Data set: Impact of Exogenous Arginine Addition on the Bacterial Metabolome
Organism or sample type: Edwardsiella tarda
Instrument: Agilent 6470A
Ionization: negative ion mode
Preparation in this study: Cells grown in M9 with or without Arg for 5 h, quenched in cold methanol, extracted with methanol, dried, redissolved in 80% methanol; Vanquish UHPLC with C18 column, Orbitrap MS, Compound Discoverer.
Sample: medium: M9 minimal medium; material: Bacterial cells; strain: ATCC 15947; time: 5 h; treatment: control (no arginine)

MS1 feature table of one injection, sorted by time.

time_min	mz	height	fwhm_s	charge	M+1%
5.97	337.0287	5.0e6	25	-	-
5.97	224.9948	4.2e6	21	-	-
5.97	353.0232	3.3e6	36	-	-
5.97	562.2878	1.3e6	2	-	-
5.97	399.1782	1.1e6	5	-	-
5.98	228.9893	5.1e6	13	-	-
5.98	218.9858	4.3e6	8	-	-
5.98	283.0005	3.9e6	45	-	-
5.98	297.0159	1.6e6	50	-	-
5.98	805.3596	1.4e6	4	2	75
5.98	258.1706	1.2e6	2	-	-
5.99	382.1631	1.2e6	7	-	-
6.00	245.0018	3.4e6	22	-	-
6.00	208.9834	2.7e6	12	-	-
6.00	150.0007	2.2e6	4	-	-
6.00	521.2626	1.7e6	5	-	-
6.00	247.0198	1.6e6	31	-	-
6.00	235.0190	9.5e5	32	-	-
6.01	179.0340	4.6e6	5	-	-
6.01	483.0269	1.1e6	66	-	-
6.02	262.9758	5.0e6	4	-	-
6.02	297.0376	4.8e6	4	-	-
6.02	281.9464	4.2e6	4	-	-
6.02	272.9966	3.8e6	34	-	-
6.02	177.0547	2.5e6	4	-	-
6.02	385.0297	2.2e6	30	-	-
6.02	196.9832	1.9e6	16	-	-
6.02	709.1929	1.8e6	4	-	-
6.02	303.9835	1.6e6	2	-	-
6.02	1087.4740	1.3e6	2	-	-
6.02	194.9821	1.1e6	2	-	-
6.02	459.0464	1.0e6	26	-	-
6.02	236.9488	9.7e5	2	-	-
6.02	276.9418	9.6e5	2	-	-
6.03	230.9856	4.8e6	14	-	-
6.03	383.0138	4.7e6	38	-	-
6.03	348.9912	4.7e6	7	-	-
6.03	413.0240	2.6e6	50	-	-
6.03	352.9858	2.1e6	59	-	-
6.03	284.9731	1.5e6	5	-	-
6.03	501.0177	1.3e6	64	-	-
6.03	267.9672	1.2e6	3	-	-
6.03	408.9736	1.1e6	2	-	-
6.03	320.9797	1.1e6	63	-	-
6.03	455.0334	9.7e5	63	-	-
6.03	368.9809	7.1e5	6	-	-
6.04	336.9919	4.2e6	43	-	-
6.04	279.0060	4.1e6	27	-	-
6.04	222.9990	3.5e6	34	-	-
6.04	431.0142	3.3e6	56	-	-
6.04	340.9864	2.0e6	8	-	-
6.04	317.0218	1.8e6	39	-	-
6.04	181.0860	1.2e6	7	-	-
6.04	182.1176	1.0e6	2	-	-
6.04	301.0473	9.2e5	21	-	-
6.04	195.0067	8.0e5	10	-	-
6.05	242.9856	4.0e6	27	-	-
6.05	216.9883	2.9e6	30	-	-
6.05	145.0858	1.6e6	3	-	-
6.05	137.0595	1.6e6	3	-	-
6.05	159.1015	1.2e6	4	-	-
6.05	259.1547	1.2e6	3	-	-
6.05	383.0328	7.9e5	4	-	-
6.05	399.0452	7.9e5	11	-	-
6.06	286.9764	1.8e6	5	-	-
6.06	477.0368	1.6e6	41	-	-
6.07	152.0341	4.1e6	4	-	-
6.07	369.0348	3.6e6	26	-	-
6.07	206.9876	3.3e6	11	-	-
6.07	365.0232	3.0e6	33	-	-
6.07	267.0056	2.7e6	37	-	-
6.07	379.0386	1.3e6	33	-	-
6.07	371.9003	1.3e6	57	-	-
6.07	365.8874	1.1e6	20	-	-
6.07	258.9155	8.7e5	24	-	-
6.07	357.9212	8.2e5	10	-	-
6.08	368.9980	4.9e6	39	-	-
6.08	307.0006	4.7e6	50	-	-
6.08	300.9910	4.2e6	44	-	-
6.08	236.9947	4.2e6	25	-	-
6.08	284.9973	3.8e6	62	-	-
6.08	384.9923	2.6e6	55	-	-
6.08	313.0096	2.4e6	55	-	-
6.08	261.0152	1.6e6	38	-	-
6.08	249.0146	1.6e6	37	-	-
6.08	269.0211	1.4e6	32	-	-
6.08	298.9525	1.1e6	3	-	-
6.08	163.0753	9.8e5	2	-	-
6.08	533.0251	8.7e5	12	-	-
6.08	296.9807	8.0e5	4	-	-
6.09	291.0823	1.5e6	3	-	-
6.10	207.0655	4.9e6	4	-	-
6.10	252.9899	3.2e6	36	-	-
6.10	275.0534	2.5e6	4	-	-
6.10	351.0440	1.5e6	27	-	-
6.11	254.9856	3.1e6	29	-	-
6.11	331.0006	2.9e6	53	-	-
6.11	232.9836	2.7e6	35	-	-
6.11	397.0294	2.7e6	36	-	-
6.11	311.0125	2.4e6	40	-	-
